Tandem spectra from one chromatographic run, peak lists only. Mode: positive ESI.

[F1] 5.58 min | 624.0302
622.029=999; 540.004=107

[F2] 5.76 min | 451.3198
268.263=999; 269.266=135; 295.196=109; 391.221=75; 451.318=72; 249.113=65; 130.088=63; 73.028=60; 223.994=55; 239.054=55; 305.761=55; 105.067=50; 211.107=50; 344.243=48; 192.037=47; 213.946=47; 202.951=46; 312.915=46; 321.215=46; 369.275=46; 448.297=46; 176.948=45; 333.205=44; 273.145=43; 436.253=43; 375.210=42

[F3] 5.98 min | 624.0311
622.029=999; 540.005=118; 558.014=40

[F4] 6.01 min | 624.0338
622.029=999; 540.005=114; 477.990=54

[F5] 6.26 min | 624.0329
622.029=999; 540.005=104

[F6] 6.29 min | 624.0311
622.029=999; 540.005=113; 477.988=48; 558.016=42

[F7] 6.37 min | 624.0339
622.029=999; 540.005=104; 477.989=41

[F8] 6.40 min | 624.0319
622.029=999; 540.005=115; 477.989=42

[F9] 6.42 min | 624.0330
622.028=999; 540.005=110

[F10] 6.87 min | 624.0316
622.029=999; 540.005=122

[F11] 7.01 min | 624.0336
622.029=999; 540.006=101

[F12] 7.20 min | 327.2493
186.221=999; 184.205=83; 312.313=49; 69.069=47; 100.112=47; 140.003=41; 149.098=40

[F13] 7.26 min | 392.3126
392.315=999; 207.034=403; 281.050=264; 149.023=256; 173.095=133; 390.302=122; 223.063=102; 121.026=95; 177.160=92; 313.155=92; 267.055=85; 81.079=81; 159.022=70; 160.001=70; 182.080=70; 294.182=70; 101.950=69; 329.084=67; 193.922=63; 306.069=63; 295.196=59; 214.112=56; 357.229=49

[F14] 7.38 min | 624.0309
622.029=999; 540.005=110

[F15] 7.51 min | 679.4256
293.122=999; 171.137=841; 153.128=656; 199.169=580; 163.146=563; 129.055=561; 181.158=556; 239.092=516; 275.114=397; 85.028=391; 184.071=357; 221.080=353; 201.075=286; 111.045=261; 147.064=253; 135.119=237; 125.095=192; 257.096=156; 157.045=149; 392.312=144; 622.019=133; 112.048=126; 387.312=125; 424.271=116; 213.193=106; 189.150=95; 103.040=92; 116.059=87

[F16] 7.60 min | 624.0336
622.029=999; 540.005=107

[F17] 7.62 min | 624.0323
622.029=999; 540.006=102; 477.987=42

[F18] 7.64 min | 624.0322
622.030=999; 540.006=118

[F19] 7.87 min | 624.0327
622.029=999; 540.004=105

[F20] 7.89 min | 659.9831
259.167=999; 321.125=959; 495.266=919; 564.367=853; 89.061=839; 133.087=839; 537.850=733; 290.898=693; 183.216=679; 274.834=666; 346.203=653; 421.001=653; 479.237=653; 137.022=639; 197.131=639; 286.849=626; 307.061=626; 377.154=626; 250.174=613; 121.016=599; 152.079=599; 467.184=599; 261.978=586; 264.061=586; 391.065=573; 523.397=573; 354.071=533; 540.999=533

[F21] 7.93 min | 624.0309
622.029=999; 540.006=106

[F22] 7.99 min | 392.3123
276.192=999; 150.087=155; 277.196=145; 164.104=118; 264.197=110; 331.227=88; 389.250=88; 179.004=72; 97.989=68; 175.913=68; 206.148=68; 111.011=67; 117.994=63; 192.098=63; 295.098=60; 338.288=60; 247.185=58; 270.881=54; 128.961=52; 225.893=46

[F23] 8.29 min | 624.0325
622.029=999; 540.004=104

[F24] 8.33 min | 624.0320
622.029=999; 540.005=113

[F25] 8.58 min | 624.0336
622.029=999; 540.006=117

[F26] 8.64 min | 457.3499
457.347=999; 95.083=101; 191.096=75; 144.065=65; 232.067=64; 158.085=62; 125.061=61; 222.992=61; 308.913=58; 308.952=58; 412.367=58; 184.118=57; 245.846=57; 342.995=57; 175.146=56; 375.159=56; 338.167=55; 202.109=52; 313.277=52; 377.320=51; 382.090=51; 211.963=48; 421.247=46; 285.122=45; 441.335=43; 454.360=43; 170.087=40

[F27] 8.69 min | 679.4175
679.414=999; 622.035=146; 163.111=127; 184.070=113; 650.929=110; 677.477=105; 105.070=96; 156.037=86; 326.273=83; 268.931=79; 409.345=77; 355.191=75; 400.347=72; 461.403=72; 372.261=71; 379.279=69; 492.268=69; 203.074=68; 240.229=68; 676.636=68; 375.246=66; 437.155=66; 439.210=66; 490.242=66; 517.324=66; 535.382=66; 318.824=60; 511.409=58

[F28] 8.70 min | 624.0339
622.029=999; 540.007=114

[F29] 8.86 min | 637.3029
581.241=999; 393.089=482; 525.181=356; 337.023=318; 637.299=275; 625.574=140; 121.013=137; 239.046=128; 252.195=120; 283.262=119; 469.107=103; 156.953=82; 261.191=82; 162.052=81; 173.133=76; 454.830=75; 135.112=71; 304.144=70; 147.100=64; 634.289=64; 344.080=62; 423.324=59; 586.404=59; 587.254=59; 311.155=58; 557.106=58; 217.077=56; 420.272=56

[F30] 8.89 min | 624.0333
622.030=999; 540.007=102

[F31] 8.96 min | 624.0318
622.029=999; 540.006=107; 558.015=44

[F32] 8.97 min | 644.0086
121.013=999; 625.575=354; 373.294=297; 122.011=106; 106.072=104; 644.003=95; 311.295=87; 283.258=86; 139.011=85; 123.012=71; 391.299=71; 626.586=71; 305.024=69; 217.103=65; 228.122=61; 237.160=61; 168.059=58; 268.157=56; 585.238=56; 449.297=55; 195.182=54; 89.061=53; 343.222=53; 345.225=53; 407.151=53; 397.160=52; 614.492=51; 441.318=49

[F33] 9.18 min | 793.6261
221.174=999; 250.177=989; 266.173=217; 81.017=144; 206.151=123; 362.304=122; 164.104=110; 220.165=110; 178.121=96; 150.087=91; 192.135=75; 94.025=65; 248.162=60; 294.165=56; 136.073=56

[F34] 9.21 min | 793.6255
221.174=999; 250.177=757; 266.173=220; 206.151=166; 362.303=128; 164.104=125; 81.018=105; 178.120=104; 192.135=98; 137.084=65; 220.165=60; 406.336=55; 165.113=55; 408.309=53

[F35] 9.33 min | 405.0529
405.055=999; 328.014=729; 330.009=435; 185.041=365; 218.999=210; 262.078=182; 283.260=139; 296.039=136; 250.976=129; 184.033=124; 298.045=109; 351.177=77; 94.026=74; 182.082=71; 321.254=71; 167.143=69; 175.148=69; 198.182=67; 228.148=67; 229.100=67; 211.189=61; 112.038=59; 128.964=59; 133.098=59; 154.971=58; 363.190=55; 365.193=55; 284.810=53

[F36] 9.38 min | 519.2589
519.260=999; 363.172=100; 307.109=79; 481.245=45; 419.238=30; 251.044=29; 364.179=23; 475.297=21; 483.368=15; 517.368=15; 347.139=13; 381.296=11; 473.418=8; 516.393=8; 175.148=8; 230.124=8; 329.155=8; 154.001=8; 107.964=7; 516.197=7; 123.117=7; 268.204=7; 268.250=7; 282.854=7; 403.195=7; 392.829=7; 313.272=7; 504.424=7

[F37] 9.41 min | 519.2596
519.260=999; 363.169=123; 307.109=68; 251.044=60; 419.237=18; 517.426=16; 481.251=13; 463.299=11; 476.299=10; 381.290=10; 192.139=9; 137.129=9; 482.251=9; 515.382=8; 279.120=8; 516.459=8; 185.064=7; 161.094=7; 516.330=7; 317.970=7; 347.144=6; 265.114=6; 434.791=6; 167.015=6; 263.164=6; 475.265=6; 111.117=6; 213.046=6

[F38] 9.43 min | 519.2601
519.261=999; 363.171=143; 307.109=117; 251.046=50; 419.238=28; 475.293=21; 463.295=17; 381.298=15; 365.260=13; 132.100=12; 175.013=12; 517.286=12; 481.299=12; 467.244=11; 82.945=10; 515.479=10; 403.286=9; 190.132=8; 316.818=8; 486.397=8; 145.064=8; 237.133=8; 443.272=7; 206.087=7; 147.125=7; 375.311=7; 261.136=6; 270.319=6

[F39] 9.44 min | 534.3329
363.172=999; 497.277=933; 307.109=526; 419.232=306; 441.217=202; 251.048=178; 364.175=167; 282.280=99; 475.296=64; 299.308=57; 365.177=41

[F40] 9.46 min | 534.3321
497.276=999; 363.172=664; 307.109=417; 419.234=197; 251.046=170; 282.278=155; 498.283=138; 364.173=118; 441.216=105; 475.292=101; 308.112=79; 531.483=41

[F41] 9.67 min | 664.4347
664.433=999; 622.028=183; 661.955=152; 625.570=142; 373.294=113; 166.090=75; 121.013=72; 377.214=69; 349.180=66; 497.386=66; 662.462=64; 133.084=63; 495.257=49; 613.328=42; 239.125=39; 264.274=39; 520.258=39; 661.499=37; 188.102=36; 210.118=36; 292.231=36; 275.202=34; 122.940=34; 630.370=32; 358.284=32; 595.327=32; 220.180=31; 645.579=31

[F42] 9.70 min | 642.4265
642.423=999; 639.945=135; 133.085=118; 625.580=94; 373.295=85; 144.078=62; 640.438=52; 121.012=51; 232.132=49; 89.057=47; 632.442=34; 210.117=32; 134.085=30; 283.260=29; 631.431=26; 627.580=26; 640.917=21; 267.155=21; 377.210=21; 112.900=20; 117.087=20; 412.089=20; 391.303=19; 294.723=18; 341.342=18; 528.303=17; 638.549=17; 356.082=16

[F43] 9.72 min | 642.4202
642.423=999; 373.296=66; 276.154=57; 639.948=56; 358.264=55; 625.575=54; 254.140=49; 640.464=47; 106.073=44; 133.083=44; 166.092=38; 89.058=36; 232.132=31; 122.014=29; 411.308=28; 639.419=28; 188.105=28; 631.938=28; 283.262=27; 626.573=26; 69.068=22; 613.333=22; 380.896=20; 210.120=19; 549.829=19; 284.811=19; 297.857=19; 467.861=19

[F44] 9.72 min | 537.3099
282.278=999; 537.312=598; 479.269=532; 497.274=348; 363.169=210; 307.115=170; 283.284=155; 187.146=139; 299.308=117; 318.788=117; 289.792=109; 363.791=105; 408.789=97; 535.223=90; 453.780=87; 115.078=70; 217.118=70; 189.164=65; 235.129=65; 95.095=64; 71.085=62; 240.914=62; 478.441=62; 156.010=61; 348.189=60; 380.279=60; 460.176=60; 441.224=59

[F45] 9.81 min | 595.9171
133.085=999; 177.111=900; 210.117=747; 144.076=571; 221.137=548; 188.101=518; 232.130=431; 593.589=410; 166.090=401; 89.059=380; 131.069=360; 587.905=346; 461.272=314; 309.326=289; 117.089=277; 327.336=259; 310.310=227; 355.072=215; 265.163=206; 461.764=206; 284.297=183; 541.145=170; 593.363=167; 592.325=158; 592.374=158; 569.317=147; 226.177=144; 315.248=144

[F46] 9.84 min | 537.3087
537.308=999; 282.277=411; 299.304=131; 408.788=115; 363.788=89; 453.785=70; 316.803=54; 274.802=51; 479.271=46; 535.382=44; 497.280=44; 144.077=44; 379.786=39; 419.243=32; 127.082=29; 534.368=28; 364.789=27; 319.787=25; 534.448=24; 149.133=21; 293.191=21; 460.474=21; 499.275=21; 96.080=20; 233.167=20; 248.278=20; 270.314=20; 347.171=19

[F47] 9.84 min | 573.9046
571.418=999; 537.311=829; 133.085=271; 573.905=270; 565.402=192; 155.098=148; 188.101=128; 89.059=117; 538.323=113; 572.031=102; 265.165=95; 177.112=93; 166.089=77; 457.283=77; 570.312=76; 276.150=72; 117.088=68; 439.754=66; 144.076=64; 419.217=63; 495.210=63; 385.366=63; 254.139=60; 336.258=59; 529.341=59; 570.435=55; 515.324=51; 221.133=50

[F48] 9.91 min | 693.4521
693.453=999; 505.351=117; 437.212=69; 211.094=61; 691.436=25; 691.511=24; 483.363=23; 690.427=23; 229.132=19; 196.168=18; 171.103=17; 690.678=17; 642.411=15; 632.700=15; 311.290=14; 313.160=13; 305.206=12; 161.050=12; 686.715=11; 590.853=11; 664.907=11; 365.106=11; 85.066=11; 339.906=11; 531.586=11; 560.202=11; 204.078=10; 335.295=10

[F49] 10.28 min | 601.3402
598.898=999; 598.393=416; 260.161=329; 178.999=318; 599.396=311; 599.466=265; 71.084=236; 559.295=211; 133.087=200; 149.133=198; 597.420=182; 377.672=175; 164.986=159; 202.111=154; 125.061=146; 95.091=141; 192.144=141; 231.125=141; 560.300=136; 139.114=134; 483.298=131; 112.120=128; 115.963=126; 241.159=126; 319.178=126; 537.416=126; 250.075=123; 538.326=123

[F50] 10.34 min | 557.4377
557.439=999; 555.124=80; 473.280=31; 361.158=23; 109.098=18; 89.057=16; 478.079=15; 553.634=14; 555.376=14; 311.288=12; 480.077=12; 417.223=12; 179.110=11; 279.291=11; 513.356=10; 184.033=10; 541.240=10; 103.011=10; 121.012=10; 489.040=10; 284.264=10; 192.100=9; 256.239=9; 175.125=9; 446.256=9; 303.288=9; 253.284=8; 267.263=8

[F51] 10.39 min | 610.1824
355.070=999; 221.084=611; 281.049=607; 266.999=491; 356.070=398; 147.066=318; 357.066=281; 400.985=233; 282.050=224; 73.046=133; 565.563=121; 415.033=104; 310.310=104; 326.965=103; 299.301=83; 358.065=71; 327.335=71; 148.064=68; 207.031=50; 402.980=50; 223.080=47

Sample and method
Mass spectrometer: impact
Medium: SCFM1
Time: 72 h
Run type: medium control
Title: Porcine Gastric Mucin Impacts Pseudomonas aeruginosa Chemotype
